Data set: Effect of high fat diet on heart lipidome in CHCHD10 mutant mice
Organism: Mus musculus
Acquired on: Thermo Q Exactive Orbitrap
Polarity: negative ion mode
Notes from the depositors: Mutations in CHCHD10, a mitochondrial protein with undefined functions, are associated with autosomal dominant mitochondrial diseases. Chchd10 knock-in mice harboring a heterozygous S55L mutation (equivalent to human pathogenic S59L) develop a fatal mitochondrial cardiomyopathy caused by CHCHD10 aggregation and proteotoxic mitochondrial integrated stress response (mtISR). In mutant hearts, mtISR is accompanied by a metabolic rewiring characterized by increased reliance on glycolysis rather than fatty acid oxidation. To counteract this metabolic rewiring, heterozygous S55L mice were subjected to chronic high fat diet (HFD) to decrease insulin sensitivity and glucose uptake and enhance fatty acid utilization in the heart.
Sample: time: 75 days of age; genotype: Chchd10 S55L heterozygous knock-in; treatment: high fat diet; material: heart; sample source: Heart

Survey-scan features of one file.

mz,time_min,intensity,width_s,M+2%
652.6252,22.74,2.0e5,7,-
831.8170,22.74,8.9e4,9,-
776.4340,22.74,5.0e4,5,-
1039.7949,22.76,3.6e5,10,41
236.1055,22.76,1.3e5,129,-
709.6099,22.76,7.1e4,6,-
749.4930,22.76,6.2e4,10,-
1533.9338,22.76,5.9e4,13,-
1013.7786,22.78,2.5e5,8,-
678.6408,22.78,1.3e5,8,-
459.3268,22.80,9.6e4,17,-
1448.5638,22.80,6.9e4,13,-
691.0021,22.82,5.9e5,318,-
362.4980,22.82,3.0e5,12,-
1449.7354,22.82,2.9e5,12,-
1451.8345,22.82,2.7e5,6,-
362.7492,22.82,2.6e5,10,-
690.0053,22.82,2.1e5,153,-
1449.6841,22.82,1.4e5,5,-
689.0053,22.82,1.4e5,67,-
1420.9401,22.82,1.2e5,5,-
1450.2755,22.82,1.2e5,9,-
453.2873,22.82,1.1e5,52,-
1451.7440,22.82,1.0e5,5,-
1434.9612,22.82,9.6e4,9,-
362.6229,22.82,8.1e4,9,-
726.4937,22.82,6.7e4,8,-
1406.9255,22.82,6.3e4,8,-
821.5648,22.82,6.1e4,18,-
1451.1731,22.84,5.7e5,12,-
1527.0114,22.84,3.9e5,19,-
737.4944,22.84,3.4e5,7,-
1455.9756,22.84,3.0e5,9,-
1481.9782,22.84,1.6e5,9,-
1477.4337,22.84,9.6e4,8,-
1065.9960,22.84,5.7e4,12,-
650.9494,22.84,5.5e4,14,-
833.4734,22.86,2.6e5,20,-
407.2816,22.86,9.3e4,40,-
1488.9285,22.86,9.1e4,13,-
1549.9036,22.86,8.5e4,10,-
369.2527,22.86,6.8e4,9,-
1450.3245,22.86,6.6e4,15,-
481.3320,22.88,1.1e5,22,-
1451.4474,22.88,8.8e4,13,-
369.0016,22.88,7.4e4,10,-
917.8914,22.88,6.8e4,7,-
822.5676,22.88,6.3e4,8,-
779.5804,22.88,5.4e4,8,-
1437.9788,22.90,4.0e5,12,-
379.2691,22.90,3.8e5,313,-
697.6545,22.90,2.7e5,8,-
801.8071,22.90,2.1e5,11,-
473.2824,22.90,1.9e5,35,-
1431.9721,22.90,1.6e5,13,-
740.6775,22.90,9.0e4,8,-
859.4896,22.90,6.3e4,8,-
851.4829,22.90,5.1e4,11,-
582.5301,22.90,5.1e4,10,-
708.6514,22.92,4.5e5,12,18
1476.1462,22.92,1.6e5,8,-
725.6422,22.92,9.3e4,6,-
1521.9796,22.92,7.4e4,13,-
1478.1533,22.92,6.8e4,6,-
713.6416,22.92,5.4e4,6,-
1465.9700,22.94,5.3e5,282,-
293.1762,22.94,4.5e5,240,-
1528.0198,22.94,2.3e5,27,-
299.2593,22.96,5.6e4,64,-
1407.9715,22.98,5.7e5,9,-
1433.9869,22.98,3.3e5,15,-
1457.9836,23.00,3.2e5,18,-
363.0022,23.00,1.0e5,13,-
873.8643,23.00,5.8e4,12,-
1198.8776,23.02,1.8e5,11,44
725.9958,23.02,1.7e5,11,-
1451.8431,23.02,1.5e5,9,-
1373.9511,23.02,1.1e5,13,-
363.2534,23.02,7.7e4,13,-
874.8674,23.02,5.8e4,8,-
1430.9931,23.02,5.0e4,6,-
1452.1397,23.03,2.2e5,22,-
739.0029,23.03,9.6e4,11,-
1452.7542,23.03,6.2e4,11,-
1224.8933,23.05,9.7e4,11,-
1479.2058,23.05,8.9e4,11,-
1479.1683,23.05,7.2e4,11,-
830.5931,23.07,3.3e5,49,-
766.5395,23.07,2.7e5,12,-
790.5397,23.07,2.2e5,12,-
832.6066,23.07,1.9e5,9,-
854.5917,23.07,1.4e5,12,-
1566.9652,23.07,1.1e5,57,-
1478.8177,23.07,7.8e4,11,-
1041.8106,23.07,7.1e4,8,-
746.5138,23.07,6.8e4,12,-
804.5763,23.07,6.8e4,6,-
747.5171,23.07,6.3e4,5,-
793.6142,23.07,4.9e4,5,-
1483.9988,23.09,4.3e5,11,67
794.6223,23.09,3.8e5,14,20
743.5430,23.09,9.7e4,12,-
1413.9864,23.09,9.0e4,15,-
831.6588,23.09,7.2e4,9,-
722.6670,23.11,1.4e5,8,-
1530.0370,23.11,8.5e4,24,-
380.2724,23.11,7.9e4,278,-
1489.9404,23.11,7.0e4,11,-
1242.9057,23.11,6.8e4,7,39
680.6562,23.11,6.1e4,6,-
1439.9987,23.13,2.7e5,12,-
1492.0303,23.13,1.2e5,9,-
221.1548,23.13,1.0e5,131,-
1536.9670,23.13,6.8e4,56,-
1459.9999,23.15,4.3e5,13,63
1409.9838,23.15,3.7e5,19,-
1100.8267,23.15,1.4e5,9,36
847.6618,23.15,4.9e4,7,-
843.8544,23.19,1.4e5,11,24
1375.9642,23.19,1.3e5,12,-
1167.9522,23.19,9.0e4,12,-
1436.0031,23.21,6.4e5,12,-
1411.9979,23.21,1.5e5,20,-
309.1712,23.21,5.5e4,201,-
1507.0445,23.23,5.1e5,14,-
1487.0174,23.23,2.5e5,18,-
1076.8274,23.25,1.5e5,12,-
768.7093,23.25,9.3e4,11,-
724.6832,23.25,6.2e4,10,-
1512.0333,23.25,5.7e4,12,-
915.9120,23.25,5.1e4,9,-
1226.9108,23.27,1.7e5,10,39
1465.9713,23.29,3.2e5,285,-
1052.8280,23.31,2.8e5,12,-
1469.0311,23.31,1.4e5,14,-
1415.9979,23.31,7.6e4,12,-
1494.0432,23.31,5.8e4,12,-
1078.8385,23.31,5.3e4,16,-
1442.0144,23.33,2.2e5,13,36
1488.0264,23.33,1.8e5,21,-
1463.0208,23.33,1.4e5,19,-
601.8965,23.33,5.1e4,66,-
634.8822,23.35,1.9e5,62,36
881.4781,23.35,7.0e4,10,-
1413.0037,23.35,7.0e4,20,-
1414.0258,23.35,5.4e4,25,-
1438.0151,23.37,3.4e5,19,48
1169.9698,23.39,1.5e5,12,-
885.9021,23.39,1.0e5,11,22
1465.0349,23.39,9.9e4,12,-
633.8862,23.39,8.9e4,62,-
632.8871,23.39,8.7e4,64,-
1377.9801,23.39,7.0e4,10,36
1532.9422,23.39,5.0e4,43,-
1483.0422,23.41,5.0e5,25,-
265.1482,23.41,1.4e5,89,-
602.8924,23.41,1.0e5,65,-
1509.0614,23.47,1.3e5,17,-
1418.0131,23.49,1.0e5,12,36
1445.0311,23.49,6.4e4,13,-
1054.8427,23.51,1.1e5,14,23
1171.9835,23.51,1.0e5,20,-
1104.8590,23.53,4.9e4,12,-
796.7415,23.55,6.3e4,8,-
752.7151,23.55,5.8e4,10,-
862.6860,23.59,1.8e5,12,24
1434.0390,23.59,1.2e5,13,-
1080.8591,23.59,8.1e4,13,-
312.1727,23.61,1.5e5,277,-
874.7888,23.61,7.4e4,11,-
848.7729,23.61,7.2e4,12,-
1459.0474,23.63,6.3e5,13,-
1484.0570,23.63,2.5e5,25,-
927.9502,23.63,6.9e4,11,26
909.5098,23.63,5.0e4,7,-
340.2038,23.65,1.3e5,277,-
1533.9460,23.69,5.6e4,38,79
313.1653,23.69,4.9e4,254,-
1487.0855,23.81,5.1e4,16,-
1461.0654,23.83,1.6e5,14,-
1416.0604,23.83,5.0e4,11,-
902.8203,23.89,1.0e5,10,-
1418.1085,23.89,9.8e4,12,55
876.8051,23.89,9.0e4,10,25
928.8364,23.89,4.9e4,12,-
833.6124,23.99,9.4e4,7,-
750.5460,23.99,6.0e4,11,-
847.5842,23.99,6.0e4,113,-
744.5537,23.99,5.4e4,8,-
742.5411,24.01,2.4e5,10,-
792.5560,24.01,9.2e4,14,-
774.5458,24.01,9.1e4,14,-
1418.0759,24.09,7.3e4,7,55
1466.9741,24.13,1.0e5,278,-
1486.1666,24.17,2.4e5,13,53
930.8522,24.17,8.8e4,13,-
956.8677,24.17,5.4e4,14,-
904.8363,24.19,7.9e4,11,22
735.0453,24.21,1.1e5,103,-
958.8830,24.43,5.1e4,13,-
932.8674,24.47,7.0e4,11,29
1554.2303,24.49,7.2e4,13,64
734.0491,24.49,5.3e4,37,-
767.5442,24.51,1.6e5,8,-
885.5518,24.51,1.0e5,6,-
736.0458,24.51,6.6e4,51,-
255.8227,24.57,6.7e4,109,-
257.8197,24.61,7.0e4,120,-
410.1628,25.30,1.3e5,166,-
494.1068,25.38,2.2e5,163,-
396.1470,25.40,1.4e5,166,-
424.1787,25.42,1.0e5,163,-
297.8696,25.42,5.3e4,166,-
271.0554,25.46,1.1e5,210,-
299.8667,25.48,5.1e4,173,-
496.1033,25.50,1.1e5,139,-
1190.0654,25.52,1.1e5,10,41
492.1102,25.60,2.0e5,163,-
1258.1279,25.89,2.5e5,9,47
269.0440,26.20,5.1e4,237,-
1326.1903,26.26,9.2e4,10,60
379.1570,26.66,8.6e4,167,-
393.1728,26.68,8.6e4,169,-
407.1883,26.89,6.2e4,166,-
299.9198,27.34,5.4e4,19,-
254.0652,27.36,1.0e5,197,-
387.1155,27.36,5.3e4,17,-
367.9073,27.38,8.4e4,14,-
458.0281,27.38,7.6e4,7,-
622.8804,27.38,7.1e4,5,-
526.0154,27.38,7.0e4,7,-
594.0031,27.38,6.5e4,7,-
554.8922,27.38,6.1e4,5,-
663.8489,27.38,5.7e4,6,-
527.8729,27.38,5.6e4,7,-
390.0405,27.38,5.5e4,9,-
595.8610,27.38,5.5e4,6,-
731.8369,27.38,5.3e4,6,-
605.8906,27.40,3.0e5,7,-
537.9024,27.40,2.6e5,10,-
673.8781,27.40,2.0e5,7,-
741.8657,27.40,2.0e5,7,-
469.9141,27.40,1.9e5,10,-
578.8704,27.40,1.5e5,9,-
401.9262,27.40,1.4e5,10,-
809.8518,27.40,1.4e5,7,-
333.9388,27.40,1.4e5,11,-
510.8824,27.40,1.4e5,9,-
646.8585,27.40,1.2e5,9,-
877.8388,27.40,1.0e5,7,-
503.8825,27.40,9.0e4,9,-
945.8274,27.40,8.4e4,6,-
435.8948,27.40,8.2e4,10,-
442.8951,27.40,7.7e4,11,-
265.9511,27.40,7.5e4,10,-
706.9411,27.40,6.9e4,45,40
661.9914,27.40,6.0e4,9,-
918.8102,27.40,5.5e4,11,-
306.9198,27.40,5.5e4,12,-
374.9073,27.40,5.3e4,11,-
571.8698,27.40,5.2e4,7,-
729.9789,27.40,4.9e4,7,-
724.8746,27.42,5.9e5,7,5
792.8622,27.42,4.2e5,7,-
860.8497,27.42,2.9e5,6,-
235.9265,27.42,2.3e5,7,-
249.9786,27.42,2.2e5,9,-
928.8378,27.42,1.9e5,6,-
996.8252,27.42,1.3e5,5,-
507.8768,27.42,1.2e5,6,-
439.8894,27.42,1.2e5,6,-
782.8337,27.42,1.1e5,9,-
714.8456,27.42,1.1e5,9,-
575.8643,27.42,1.0e5,5,-
643.8519,27.42,9.6e4,6,-
850.8220,27.42,9.0e4,10,-
371.9016,27.42,8.9e4,7,-
711.8395,27.42,8.2e4,5,-
1064.8132,27.42,7.2e4,6,-
779.8272,27.42,6.5e4,5,-
604.8731,27.44,4.8e5,9,-
536.8854,27.44,4.4e5,10,-
672.8609,27.44,4.3e5,9,-
740.8485,27.44,3.6e5,9,-
808.8362,27.44,2.8e5,7,-
876.8242,27.44,2.2e5,6,-
944.8125,27.44,1.4e5,6,-
621.8640,27.44,1.1e5,10,-
688.8348,27.44,1.1e5,9,-
582.8819,27.44,1.0e5,7,-
514.8942,27.44,1.0e5,9,-
757.8388,27.44,9.0e4,9,-
1012.8000,27.44,8.8e4,7,-
650.8691,27.44,8.3e4,6,-
689.8516,27.44,8.2e4,10,-
553.8760,27.44,7.9e4,12,-
1080.7862,27.44,7.2e4,5,-
825.8264,27.44,7.1e4,7,-
718.8570,27.44,6.3e4,5,-
396.8917,27.44,5.9e4,11,-
893.8145,27.44,5.6e4,9,-
786.8445,27.44,5.5e4,6,-
662.8320,27.44,5.1e4,6,-
468.8977,27.46,2.6e5,10,-
400.9101,27.46,1.4e5,10,-
620.8471,27.46,1.2e5,9,-
756.8219,27.46,1.1e5,7,-
332.9227,27.46,9.9e4,10,-
824.8096,27.46,9.9e4,7,-
552.8594,27.46,9.8e4,10,-
378.9192,27.46,9.0e4,7,-
892.8000,27.46,7.1e4,7,-
798.8127,27.46,6.9e4,11,-
866.8008,27.46,6.5e4,9,-
766.8609,27.46,6.4e4,10,-
446.9070,27.46,5.9e4,10,-
692.8572,27.46,5.6e4,9,-
960.7874,27.46,5.6e4,7,-
485.8881,27.46,5.0e4,13,-
624.8696,27.48,7.7e4,9,-
834.8481,27.48,5.7e4,7,-
698.8744,27.48,5.5e4,11,-
833.6128,27.50,6.3e4,17,-
730.8339,27.50,6.1e4,6,-
556.8821,27.50,5.6e4,10,-
458.8806,27.50,5.3e4,11,-
526.8706,27.50,5.0e4,10,-
322.9051,27.52,4.9e4,12,-
830.5947,27.58,5.1e5,9,28
885.5528,27.58,3.2e5,9,22
766.5417,27.58,2.6e5,6,13
854.5946,27.58,2.3e5,9,24
790.5417,27.58,1.9e5,10,-
742.5417,27.58,1.8e5,11,18
802.5632,27.58,1.3e5,9,-
804.5782,27.58,1.0e5,9,18
878.5947,27.58,8.1e4,10,-
898.5826,27.58,8.0e4,6,-
828.5782,27.58,7.1e4,10,-
834.5313,27.58,6.6e4,16,-
774.5467,27.58,6.4e4,6,-
747.5203,27.58,6.3e4,9,-
762.5105,27.58,5.7e4,10,-
748.5287,27.58,5.0e4,9,-
764.5262,27.58,4.9e4,10,-
746.5156,27.60,5.6e4,10,-
850.5632,27.62,1.2e5,7,28
826.5636,27.62,1.1e5,9,-
231.9322,27.68,2.2e5,26,-
354.0623,27.72,7.9e4,23,-
347.0408,27.79,9.1e4,55,-
346.0568,27.81,5.3e4,47,-
372.9024,28.67,5.9e4,61,-
434.8730,28.78,5.5e4,51,-
242.9441,28.90,6.0e4,88,-
321.9050,29.01,4.9e4,62,-
304.9149,29.03,2.4e5,64,-
414.8909,29.05,5.0e4,68,-
